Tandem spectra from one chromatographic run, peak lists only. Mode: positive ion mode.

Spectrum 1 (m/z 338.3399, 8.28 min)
Product m/z       Abund
-----------------------
     95.090           4
    121.102           6
    149.019           4
    256.264         100
    257.266          14
    259.272           4
    274.278           4
    338.338          17

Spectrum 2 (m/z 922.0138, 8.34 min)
Product m/z       Abund
-----------------------
    126.037           5
    140.068          10
    147.048           6
    160.033           6
    184.078           5
    226.000           5
    233.111           6
    296.976           4
    371.961           6
    377.193           6
    457.037           5
    502.430           4
    571.632           4
    582.288           4
    922.010         100

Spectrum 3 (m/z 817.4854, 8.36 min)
Product m/z       Abund
-----------------------
     98.025           1
    117.070           1
    119.085           1
    131.082           1
    133.107           1
    155.082           1
    161.127           1
    183.071           1
    184.072           1
    184.888           1
    185.042           1
    185.131           1
    201.170           1
    220.090           1
    243.084           4
    244.094           1
    257.226           1
    267.220           1
    299.060           1
    359.262           1
    361.262           1
    409.142           1
    413.975           1
    457.018           1
    515.120           1
    515.260          27
    516.197           1
    516.266           9
    517.275           1
    543.125           1
    543.295          20
    544.296           8
    545.293           2
    649.082           1
    655.426           1
    817.487         100

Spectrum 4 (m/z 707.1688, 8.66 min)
Product m/z       Abund
-----------------------
    124.087           2
    167.091           2
    169.033           2
    193.082           2
    223.062           7
    224.071           8
    225.047          10
    227.036           4
    285.000           3
    286.020           2
    287.011           3
    299.062           7
    300.060           4
    301.057          10
    304.087           4
    309.160           2
    317.193           3
    328.032           2
    355.065           7
    356.071           7
    357.074           4
    359.019           2
    361.020           3
    373.089           3
    383.823           2
    406.303           2
    427.251           2
    429.092           2
    430.076           3
    448.116           2
    551.331           2
    551.506           2
    707.167         100

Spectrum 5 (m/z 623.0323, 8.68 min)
Product m/z       Abund
-----------------------
    125.993           3
    204.974           4
    245.935           4
    269.937           5
    274.932           3
    287.946           6
    289.942           7
    290.006           3
    290.926           6
    291.936           4
    309.952           4
    311.946           5
    329.957           6
    331.954          13
    349.962           3
    351.959          11
    353.958           6
    371.970           3
    373.961           6
    393.970          24
    395.972           5
    411.984           4
    413.976          13
    414.959           3
    415.971          14
    416.955           3
    455.986          21
    457.982           7
    475.992          25
    477.001           3
    477.988          40
    478.989           4
    540.006         100
    541.009          10
    558.016          33
    623.033          75

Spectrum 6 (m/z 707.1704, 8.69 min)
Product m/z       Abund
-----------------------
    107.965           6
    109.104           5
    184.892           7
    207.119           5
    222.068           5
    225.065           7
    230.056           5
    242.858           5
    245.148           5
    270.957           6
    284.822           5
    286.823           4
    288.009           5
    291.160           4
    296.153           6
    299.065           9
    300.061           7
    301.049           7
    307.158           6
    314.263           5
    323.103           5
    327.255           6
    340.954           5
    355.082           6
    356.076           5
    357.057           5
    357.095           5
    359.025           5
    360.021           5
    361.022          14
    372.088           4
    495.263           6
    538.241           5
    707.168         100

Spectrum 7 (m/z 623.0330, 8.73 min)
Product m/z       Abund
-----------------------
    125.990           3
    269.936           4
    274.932           3
    287.947           6
    289.940           7
    290.931           5
    291.939           4
    309.946           3
    311.949           3
    329.958           4
    331.952          12
    333.950           3
    349.961           5
    351.960           9
    353.954           4
    391.975           4
    393.970          21
    394.976           3
    395.971           4
    413.976          18
    415.972          15
    416.968           4
    455.989          21
    457.988           7
    475.992          24
    477.002           4
    477.988          37
    478.989           5
    540.006         100
    541.009          11
    558.016          32
    559.014           3
    623.032          86

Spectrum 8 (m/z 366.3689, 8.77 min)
Product m/z       Abund
-----------------------
     95.088           6
    102.095           4
    123.084           3
    125.099           3
    145.102           4
    171.085           3
    186.197           3
    268.300           3
    284.295         100
    285.298          17
    366.366          21

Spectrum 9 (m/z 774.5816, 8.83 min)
Product m/z       Abund
-----------------------
    104.107          79
    109.034          47
    123.073          31
    129.090          44
    132.071          31
    132.103         100
    133.109          49
    135.092          47
    139.036          36
    190.904          78
    201.040          50
    209.035          33
    220.035          39
    223.055          50
    229.143          47
    240.886          31
    242.841          30
    313.078          33
    313.216          34
    342.767          35
    344.787          33
    373.261          33
    383.173          34
    437.189          30
    463.178          33
    605.436          35
    605.529          33

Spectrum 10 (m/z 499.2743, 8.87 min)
Product m/z       Abund
-----------------------
    137.006           5
    139.114           5
    155.103           5
    209.078           5
    284.806           6
    319.133           6
    367.342           6
    441.211           7
    497.267           6
    497.398          24
    499.274         100

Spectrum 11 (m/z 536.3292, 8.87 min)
Product m/z       Abund
-----------------------
    109.098           2
    138.064           2
    147.118           7
    177.007           3
    189.168           2
    195.021           2
    223.063           4
    225.036           3
    237.105           2
    253.042         100
    254.050           6
    271.052           4
    281.302           3
    282.279          21
    283.288           2
    291.829           2
    294.065           2
    309.040           2
    309.106          95
    310.108          19
    311.100           2
    327.117           7
    328.122           2
    336.799           3
    350.132           2
    363.171           3
    365.109           4
    365.165          87
    366.127           2
    366.170          25
    383.177           5
    421.228          16
    499.268           7

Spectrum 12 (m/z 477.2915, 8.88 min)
Product m/z       Abund
-----------------------
     95.086           3
    109.096           2
    123.114           3
    147.117           5
    150.070           3
    152.058           3
    161.128           3
    165.128           3
    176.209           2
    245.074           2
    253.042         100
    254.046          19
    271.057           7
    294.069           5
    307.099           3
    309.103          51
    310.111          12
    365.167           8
    366.164           8
    377.308           2
    475.405           3

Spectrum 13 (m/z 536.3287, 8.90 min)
Product m/z       Abund
-----------------------
    116.073           6
    147.117           8
    153.079           6
    166.083           5
    177.012           7
    178.886           5
    191.141           5
    197.111           5
    201.185           8
    253.041         100
    254.053          12
    263.116           5
    267.005           7
    282.281          52
    283.283          15
    299.293           9
    309.107          95
    310.104          14
    310.313           5
    311.101           5
    349.781           5
    359.810           5
    365.111           6
    365.166          85
    366.166          14
    381.810           8
    383.169           5
    421.235          10
    503.483           6

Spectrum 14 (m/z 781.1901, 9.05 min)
Product m/z       Abund
-----------------------
     97.066           3
    113.107           5
    168.057           4
    182.050           4
    184.074           9
    190.897           3
    196.090           4
    218.916           4
    223.065          18
    225.060           9
    227.026           4
    239.097           5
    268.993           3
    285.012           9
    287.005           6
    299.058          16
    299.990           4
    300.065          11
    301.049           3
    342.765           5
    344.969           5
    355.009           4
    355.069          22
    356.064           7
    357.069          11
    359.030           8
    360.020           6
    361.028           8
    371.114           4
    380.169           3
    415.054           4
    429.102           4
    430.083          10
    431.084           3
    479.215           4
    781.188         100

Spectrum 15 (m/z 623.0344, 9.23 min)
Product m/z       Abund
-----------------------
    269.934           4
    287.945           4
    289.941           6
    290.928           5
    291.940           4
    311.947           3
    329.955           8
    331.951          12
    333.949           3
    351.959          11
    352.946           4
    353.956           6
    371.971           3
    373.961           3
    391.972           6
    393.969          18
    411.978           3
    413.974          15
    415.971          13
    416.954           5
    455.985          20
    457.982           8
    475.992          22
    477.987          35
    478.993           4
    540.008         100
    541.008          11
    558.016          33
    559.014           5
    623.031          87

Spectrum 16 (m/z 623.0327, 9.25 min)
Product m/z       Abund
-----------------------
    125.993           4
    204.974           4
    247.930           4
    269.936           5
    274.937           4
    287.948           6
    289.946           5
    290.927           5
    291.938           8
    309.954           3
    329.958           4
    331.954          12
    333.951           5
    351.961          15
    352.942           5
    353.955           4
    354.939           4
    371.969           4
    373.962           5
    391.975           4
    393.971          25
    395.966           5
    413.977          15
    415.974          18
    455.988          23
    457.979           6
    475.992          24
    477.002           5
    477.989          41
    478.983           5
    494.003           4
    540.005         100
    541.006          13
    558.016          33
    559.020           5
    623.034          85

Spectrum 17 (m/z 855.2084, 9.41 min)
Product m/z       Abund
-----------------------
    167.054          10
    168.059           4
    190.902           4
    223.067          13
    224.066           4
    225.047           6
    226.054           3
    239.093           3
    266.996           5
    283.057           3
    285.006           7
    287.007           3
    289.000           4
    297.078           6
    299.065          13
    300.060          10
    301.054           9
    302.051           3
    341.021           3
    342.015           3
    355.068          30
    356.073          25
    357.067          23
    358.070           5
    359.025          23
    360.034           8
    361.024           9
    362.026           4
    371.103           9
    373.083           4
    375.083           2
    418.039           3
    430.085           5
    431.080           5
    432.087           5
    855.206         100

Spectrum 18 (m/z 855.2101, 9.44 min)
Product m/z       Abund
-----------------------
    167.053          11
    190.898           7
    223.062          18
    224.064           7
    225.057           8
    227.040           6
    240.097           5
    268.987           3
    281.046           4
    285.008          12
    286.007          10
    287.000           7
    299.061          23
    300.062           9
    301.057          11
    355.068          39
    356.069          29
    357.030           3
    357.073          27
    358.070           7
    359.026          15
    360.027          12
    361.028           8
    362.021           6
    363.017           3
    371.094           8
    372.099           8
    373.081           9
    374.091           3
    375.071           3
    429.085           6
    430.091           9
    431.090           8
    432.094           7
    446.125           4
    855.208         100

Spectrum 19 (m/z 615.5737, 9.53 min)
Product m/z       Abund
-----------------------
    148.055           5
    173.090           7
    181.074           8
    247.117           5
    247.923           5
    265.160           6
    275.092           6
    279.194           6
    343.203           5
    344.033           5
    381.732           5
    390.721           5
    439.061           5
    613.200           6
    615.579         100

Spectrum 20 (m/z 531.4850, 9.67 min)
Product m/z       Abund
-----------------------
    109.105           6
    123.076           5
    169.086           5
    192.894           5
    215.031           5
    247.209           5
    251.044           6
    254.957           5
    291.169           5
    307.067           5
    360.064           6
    363.150           5
    424.816           5
    452.974           6
    528.433           6
    531.479         100

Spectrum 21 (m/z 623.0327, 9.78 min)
Product m/z       Abund
-----------------------
    125.991           7
    265.947           5
    269.935          14
    274.935           4
    285.945           4
    289.942          11
    290.927           5
    291.935           4
    309.948           4
    329.957           4
    331.951          21
    332.934           3
    333.951           6
    336.941           6
    351.958          11
    352.029           4
    352.944           9
    353.957           6
    373.965           5
    393.969          24
    395.963           5
    413.967          13
    415.976          20
    416.975           5
    455.987          22
    457.999           4
    475.990          22
    477.991          45
    478.999           5
    539.914           4
    540.005         100
    541.016          12
    558.022          33
    559.009           6
    559.035           7
    623.029          75

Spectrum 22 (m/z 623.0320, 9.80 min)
Product m/z       Abund
-----------------------
    125.992           4
    168.000           5
    247.933           7
    267.941           5
    269.935           6
    285.950           6
    288.932           4
    289.942           7
    290.928           5
    292.932           4
    311.946           5
    329.970           5
    331.949          14
    336.955           5
    349.965           6
    351.955           9
    352.931           4
    353.952           5
    371.964           4
    373.966           4
    391.975           5
    393.965          18
    394.984           4
    413.977          15
    415.969          15
    455.986          32
    457.987           8
    475.998          23
    477.987          43
    478.994           6
    539.921           5
    540.007         100
    541.006          15
    558.016          29
    559.034           5
    623.031          71

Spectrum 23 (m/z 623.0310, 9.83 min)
Product m/z       Abund
-----------------------
    125.993           4
    243.939           4
    248.912           5
    267.938           6
    268.990           4
    287.944           8
    289.944          10
    290.931           4
    291.941           4
    311.945           4
    329.966           5
    331.951          21
    333.954           4
    336.941           3
    349.958           6
    351.959           8
    352.961           3
    353.956           8
    372.964           4
    373.962           7
    391.976           8
    393.968          16
    411.977          10
    413.981          17
    415.967          14
    455.988          14
    457.982           6
    475.992          27
    477.991          41
    479.003           6
    494.009           4
    540.003         100
    541.011          13
    558.018          25
    602.021           5
    623.030          80

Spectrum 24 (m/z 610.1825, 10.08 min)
Product m/z       Abund
-----------------------
    149.043           6
    167.056          42
    174.022           7
    176.061           6
    190.904          10
    217.911           6
    221.082          19
    239.096          62
    240.094          14
    241.097           9
    266.995          13
    267.998           7
    268.980          13
    281.051          13
    282.055          11
    282.276           6
    285.011          51
    286.008          12
    299.062          56
    300.058          12
    303.031           7
    310.311           6
    312.010           6
    344.972          16
    354.151           5
    355.068         100
    356.072          21
    357.069          14
    373.083           7
    374.091          12
    376.023           6
    400.972           9
    418.991          31
    419.990          10
    420.995          13
    421.990           6

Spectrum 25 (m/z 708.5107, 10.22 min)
Product m/z       Abund
-----------------------
    383.142           2
    439.202          19
    440.206           7
    495.265          75
    496.269          18
    497.279           4
    551.254           3
    551.325         100
    552.245           2
    552.333          29
    553.338           6
    554.346           2
    607.386          65
    608.397          31
    609.396           8
    663.451          32
    664.457          17
    665.458           4

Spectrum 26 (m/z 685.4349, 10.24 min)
Product m/z       Abund
-----------------------
    685.434         100

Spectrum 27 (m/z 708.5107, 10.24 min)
Product m/z       Abund
-----------------------
    383.136           2
    439.199          15
    440.207           7
    495.264          99
    496.268          28
    497.271           7
    551.326         100
    552.331          31
    553.334           7
    607.304           3
    607.389          68
    608.395          31
    609.389           6
    663.453          38
    664.456          16
    665.454           5

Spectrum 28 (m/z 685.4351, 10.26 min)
Product m/z       Abund
-----------------------
    685.435         100

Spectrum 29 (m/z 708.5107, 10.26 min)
Product m/z       Abund
-----------------------
    383.136           3
    439.204          15
    440.207           5
    495.265         100
    496.269          25
    497.271           3
    551.327          86
    552.330          29
    553.336           7
    607.390          63
    608.394          31
    609.399           6
    663.451          34
    664.456          15
    665.458           4

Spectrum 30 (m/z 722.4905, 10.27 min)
Product m/z       Abund
-----------------------
    439.207           9
    440.208           3
    495.266          15
    496.268           3
    497.276           2
    551.329          29
    552.335           8
    607.392          16
    608.389           8
    663.463           5
    664.469           4
    685.305           2
    685.436         100
    686.448           7

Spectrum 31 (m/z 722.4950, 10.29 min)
Product m/z       Abund
-----------------------
    104.107           5
    167.065           5
    184.894          10
    198.088           4
    204.059           5
    226.002           4
    254.857           6
    279.116           4
    299.005           5
    328.006           5
    328.938           4
    436.969           5
    437.222           4
    439.204          14
    445.198           5
    495.119           5
    495.265          18
    496.271          14
    551.273           4
    551.316          15
    552.333          17
    553.337          12
    554.334           4
    607.313           5
    607.393          15
    608.403          10
    663.457          16
    664.431           5
    664.802           4
    685.437         100
    685.945           4
    686.416           4

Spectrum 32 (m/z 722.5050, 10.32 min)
Product m/z       Abund
-----------------------
    158.962           5
    175.033           5
    216.920           8
    218.908           6
    226.946           5
    238.907           8
    241.042           4
    256.910           5
    299.053           5
    379.254           4
    387.102           5
    484.251           5
    495.258          16
    497.300           7
    551.328          19
    552.328           6
    607.398          15
    685.432         100
    685.979           6
    703.468           7

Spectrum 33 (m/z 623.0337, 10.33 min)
Product m/z       Abund
-----------------------
     96.050           6
    158.015           6
    168.967           6
    176.067           7
    184.984           6
    185.954           6
    187.942           6
    191.973           6
    216.926           6
    262.107           6
    274.931           8
    290.937          13
    291.941           9
    311.009           6
    311.151           8
    327.237           6
    331.953          14
    333.936           8
    351.964          14
    353.941           7
    370.945           7
    374.965           7
    393.972          22
    395.955           6
    413.963          16
    415.979           6
    416.964          10
    455.991          11
    475.995           7
    477.992          26
    487.108           6
    517.999          10
    540.006          80
    558.015          29
    559.018           6
    623.029         100

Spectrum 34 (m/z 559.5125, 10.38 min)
Product m/z       Abund
-----------------------
    121.057           3
    175.039           4
    179.069           3
    188.056           4
    190.903           3
    205.164           3
    208.887           3
    213.149           3
    232.103           3
    236.946           3
    237.067           3
    252.972           3
    255.071           3
    305.205           4
    320.069           3
    333.124           4
    359.142           4
    385.091           3
    416.993           3
    492.945           4
    559.520         100

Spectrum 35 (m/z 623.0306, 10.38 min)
Product m/z       Abund
-----------------------
    176.063          13
    184.890          12
    216.923          10
    251.078           8
    251.950           9
    254.927           8
    260.156          12
    268.920          15
    269.935          15
    288.941           9
    290.938          11
    291.943          19
    292.926          10
    311.949           8
    329.958          17
    330.016           8
    331.947          14
    336.947          11
    351.138           8
    351.947          12
    353.129           8
    393.940           9
    393.977          12
    413.974          22
    415.972          15
    455.980          16
    457.979           9
    475.993          24
    477.985          18
    478.987          14
    520.012           8
    540.009         100
    558.012          52
    559.035          12
    621.428          10
    623.038          79

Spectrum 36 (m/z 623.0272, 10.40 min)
Product m/z       Abund
-----------------------
    175.035           7
    201.957           7
    205.094           7
    207.110           8
    226.948           7
    248.988           9
    269.934           8
    281.130          10
    286.078          11
    289.942          17
    292.917           7
    292.989           8
    312.912           7
    329.957           8
    331.962           8
    333.945           7
    353.956          13
    373.980           7
    391.976           7
    393.969          32
    396.942           9
    397.023           7
    413.980          12
    415.976          19
    455.990          14
    457.991          20
    475.990          16
    477.987          26
    478.968          11
    539.919          13
    540.009          91
    541.008          13
    557.329           7
    558.018          37
    559.507          10
    623.027         100

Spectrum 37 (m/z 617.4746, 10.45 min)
Product m/z       Abund
-----------------------
    123.080           4
    178.911           3
    193.023           3
    205.072           3
    216.105           3
    236.111           3
    237.068           6
    243.942           3
    309.944           3
    335.009           3
    342.054           3
    559.334           4
    559.414           3
    559.516         100
    560.515          41
    561.456           3
    561.539           6
    615.535           5
    615.576           7

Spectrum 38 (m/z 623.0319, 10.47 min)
Product m/z       Abund
-----------------------
    132.988           8
    158.964          11
    174.009           8
    178.987           9
    195.003          10
    207.978           9
    244.929           9
    263.162           8
    268.923          11
    269.927           9
    272.976          12
    287.878           8
    289.938          11
    329.948           9
    331.966          10
    333.953          14
    351.934           8
    351.959          13
    392.033           8
    393.963          27
    413.196           7
    413.974          11
    415.967          23
    418.030           7
    440.102           8
    455.990          24
    457.971           8
    475.992          32
    477.987          24
    539.929          10
    540.009         100
    542.005          10
    558.018          34
    559.509          16
    560.528           8
    623.024          71

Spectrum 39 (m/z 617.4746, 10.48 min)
Product m/z       Abund
-----------------------
    160.122           7
    162.964           6
    205.038           5
    212.846           6
    229.904           5
    232.931           5
    233.074           5
    235.168           8
    280.117           6
    281.165           6
    301.886           5
    302.951           5
    313.125           6
    313.163           6
    318.029           5
    319.146           6
    321.106           5
    386.894           5
    501.470           5
    545.439           6
    559.513         100
    560.519          57
    561.513           7
    562.517           5
    615.576          20

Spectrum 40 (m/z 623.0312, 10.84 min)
Product m/z       Abund
-----------------------
    132.982          12
    140.976          13
    147.000          12
    158.963          21
    184.968          18
    186.960          11
    189.014          12
    190.903          15
    211.094          13
    215.904          12
    226.946          24
    233.016          14
    247.910          14
    266.121          13
    270.007          11
    273.112          11
    289.956          15
    291.939          20
    311.939          12
    312.047          12
    328.798          12
    328.955          11
    331.948          33
    333.147          12
    389.048          19
    393.954          16
    395.939          11
    413.102          11
    414.988          17
    456.016          11
    456.992          15
    476.000          20
    477.990          62
    540.018          67
    620.520          11
    623.026         100

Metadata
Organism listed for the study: Coral
Mass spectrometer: Q Exactive
Title: Coral Organelles
